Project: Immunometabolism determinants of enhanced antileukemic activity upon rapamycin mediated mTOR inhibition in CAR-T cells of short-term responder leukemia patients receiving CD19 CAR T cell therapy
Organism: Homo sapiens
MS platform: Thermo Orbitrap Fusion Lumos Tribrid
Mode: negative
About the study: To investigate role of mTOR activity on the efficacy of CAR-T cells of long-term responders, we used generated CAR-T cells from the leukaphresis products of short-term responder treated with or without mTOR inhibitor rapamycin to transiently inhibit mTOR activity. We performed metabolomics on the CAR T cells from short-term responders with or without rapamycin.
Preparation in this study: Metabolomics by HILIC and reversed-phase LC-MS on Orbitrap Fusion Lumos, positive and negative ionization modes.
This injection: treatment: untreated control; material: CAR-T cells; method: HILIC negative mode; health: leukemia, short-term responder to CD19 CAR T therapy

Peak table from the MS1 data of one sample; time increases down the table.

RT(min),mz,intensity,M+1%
14.95,174.9540,1.0e5,-
14.95,297.1531,6.8e4,-
14.95,292.9459,4.1e4,-
14.96,132.8679,2.6e5,-
14.96,239.0597,8.3e4,-
14.96,122.0248,7.0e4,-
14.96,234.9209,5.9e4,-
14.96,122.0329,4.8e4,-
14.97,208.9346,3.3e5,-
14.97,293.1760,2.8e5,-
14.97,299.0062,2.0e5,-
14.97,94.9806,1.5e5,-
14.97,138.0197,1.3e5,8
14.97,98.9720,8.1e4,-
14.97,223.0283,8.0e4,-
14.97,243.0096,5.8e4,-
14.97,286.8984,5.5e4,-
14.97,309.1711,4.7e4,-
14.97,292.8916,4.7e4,-
14.97,273.9786,4.2e4,-
14.98,232.9248,2.8e5,-
14.98,210.9313,1.6e5,-
14.98,96.9762,1.3e5,-
14.98,165.0408,6.7e4,-
14.98,117.0558,6.7e4,-
14.98,235.9536,6.3e4,-
14.98,286.9120,6.1e4,-
14.98,358.9438,4.9e4,-
14.98,233.9243,4.3e4,-
14.98,75.0088,4.9e5,-
14.98,129.0557,2.5e5,-
14.98,101.0244,2.4e5,-
14.98,157.0871,1.3e5,-
14.98,103.0401,1.1e5,-
14.98,185.1184,6.6e4,-
14.99,115.0401,3.7e5,-
14.99,87.0088,2.3e5,-
14.99,143.0714,1.5e5,-
15.01,85.0044,4.4e5,2
15.01,100.0040,1.1e5,-
15.01,88.0040,9.1e4,-
15.01,127.0149,4.3e4,-
15.02,132.0303,7.4e4,-
15.04,114.0197,1.9e5,-
15.05,112.0041,5.4e4,-
15.06,116.0353,1.5e5,-
15.07,72.9931,3.0e5,-
15.07,102.0197,2.0e5,3
15.07,90.0197,8.3e4,-
15.07,80.0016,5.6e4,-
15.07,115.0149,4.7e4,-
15.08,208.9842,4.9e4,-
15.09,100.9993,4.8e4,-
15.14,248.9733,4.6e5,-
15.21,243.0062,5.5e4,-
15.25,411.0074,9.5e4,-
15.25,194.9465,1.8e5,-
15.25,194.0386,5.4e4,-
15.26,176.9359,1.1e5,-
15.26,314.9055,6.6e4,-
15.27,328.9843,5.9e4,-
15.27,278.9873,5.5e4,-
15.28,134.0360,5.5e5,6
15.28,90.0098,5.4e5,-
15.28,105.0459,4.5e5,-
15.28,130.0410,4.5e5,6
15.28,125.0356,4.4e5,5
15.28,121.0407,4.2e5,7
15.28,99.0200,4.1e5,-
15.28,93.0094,4.0e5,-
15.28,108.0203,3.9e5,5
15.28,86.0248,3.7e5,4
15.28,111.0199,3.4e5,-
15.28,137.0356,3.2e5,6
15.28,113.0356,3.0e5,-
15.28,96.0091,2.9e5,-
15.28,116.0254,2.8e5,-
15.28,84.0091,2.5e5,-
15.28,120.0203,2.4e5,-
15.28,119.0251,2.4e5,-
15.28,152.0465,2.1e5,-
15.28,164.0465,2.0e5,-
15.28,127.0513,1.9e5,-
15.28,89.0145,1.9e5,-
15.28,123.0200,1.8e5,-
15.28,162.0673,1.8e5,9
15.28,149.0468,1.6e5,-
15.28,138.0308,1.6e5,-
15.28,133.0407,1.6e5,-
15.28,98.0359,1.6e5,-
15.28,178.0621,1.6e5,-
15.28,169.0618,1.5e5,-
15.28,110.0247,1.5e5,-
15.28,161.0468,1.4e5,-
15.28,112.0404,1.4e5,-
15.28,151.0512,1.4e5,-
15.28,155.0462,1.3e5,-
15.28,150.0308,1.2e5,-
15.28,97.0043,1.2e5,-
15.28,154.0622,1.2e5,-
15.28,128.0353,1.1e5,-
15.28,82.0411,1.1e5,-
15.28,126.0309,1.1e5,-
15.28,173.0467,1.0e5,-
15.28,179.0574,1.0e5,-
15.28,177.0781,1.0e5,-
15.28,141.0305,1.0e5,-
15.28,94.0047,9.2e4,-
15.28,80.0016,9.0e4,-
15.28,121.0287,8.7e4,-
15.28,101.0356,8.7e4,-
15.28,176.0465,7.6e4,-
15.28,135.0200,7.5e4,-
15.28,132.0203,7.3e4,-
15.28,149.0356,7.3e4,-
15.28,142.0410,7.2e4,-
15.28,135.0312,6.9e4,-
15.28,147.0311,6.8e4,-
15.28,214.0733,6.7e4,-
15.28,124.0152,6.6e4,-
15.28,100.9992,6.3e4,-
15.28,159.0311,6.1e4,-
15.28,103.0176,6.0e4,-
15.28,194.0570,5.7e4,-
15.28,217.0729,5.6e4,-
15.28,137.0468,5.6e4,-
15.28,118.0047,5.5e4,-
15.28,153.0305,5.4e4,-
15.28,85.0407,5.3e4,-
15.28,182.0570,5.3e4,-
15.28,129.0305,5.2e4,-
15.28,143.0362,5.2e4,-
15.28,93.0458,5.1e4,-
15.28,126.0196,5.1e4,-
15.28,143.0461,5.1e4,-
15.28,158.0359,4.9e4,-
15.28,87.0200,4.9e4,-
15.28,219.0886,4.9e4,-
15.28,188.0577,4.9e4,-
15.28,162.0309,4.9e4,-
15.28,151.0625,4.8e4,-
15.28,177.0417,4.7e4,-
15.28,96.0455,4.5e4,-
15.28,180.0414,4.3e4,-
15.28,168.0415,4.3e4,-
15.28,96.0329,4.2e4,-
15.28,153.0669,4.2e4,-
15.28,141.0201,4.1e4,-
15.28,199.0624,4.1e4,-
15.29,136.0516,5.7e5,6
15.29,124.0516,5.1e5,5
15.29,110.0359,4.2e5,4
15.29,118.0411,3.5e5,6
15.29,123.0564,3.0e5,7
15.29,163.0625,2.9e5,7
15.29,139.0513,2.8e5,7
15.29,131.0362,2.4e5,-
15.29,140.0465,2.2e5,-
15.29,175.0625,2.0e5,9
15.29,74.0247,1.9e5,-
15.29,157.0519,1.8e5,-
15.29,104.0255,1.8e5,-
15.29,166.0621,1.7e5,-
15.29,115.0513,1.7e5,-
15.29,160.0516,1.6e5,-
15.29,159.0675,1.5e5,-
15.29,146.0359,1.4e5,-
15.29,187.0625,1.3e5,-
15.29,205.0730,1.2e5,-
15.29,135.0563,1.2e5,-
15.29,147.0676,1.2e5,-
15.29,191.0574,1.0e5,-
15.29,100.0404,9.5e4,-
15.29,193.0730,9.3e4,-
15.29,190.0622,8.7e4,-
15.29,201.0780,7.9e4,-
15.29,79.0301,7.7e4,-
15.29,111.0563,7.6e4,-
15.29,174.0672,7.5e4,-
15.29,180.0778,7.1e4,-
15.29,167.0461,6.6e4,-
15.29,141.0669,6.4e4,-
15.29,192.0778,6.3e4,-
15.29,203.0573,6.3e4,-
15.29,84.0203,6.0e4,-
15.29,115.0301,5.3e4,-
15.29,208.0726,5.3e4,-
15.29,72.0091,5.3e4,-
15.29,165.0781,5.0e4,-
15.29,172.0516,4.9e4,-
15.29,164.0829,4.5e4,-
15.29,96.0203,4.3e4,-
15.29,202.0621,4.3e4,-
15.29,232.0839,4.3e4,-
15.29,117.0458,4.3e4,-
15.29,207.0886,4.2e4,-
15.29,119.0488,4.1e4,-
15.30,145.0519,4.1e5,8
15.30,120.0567,3.5e5,7
15.30,150.0672,2.8e5,-
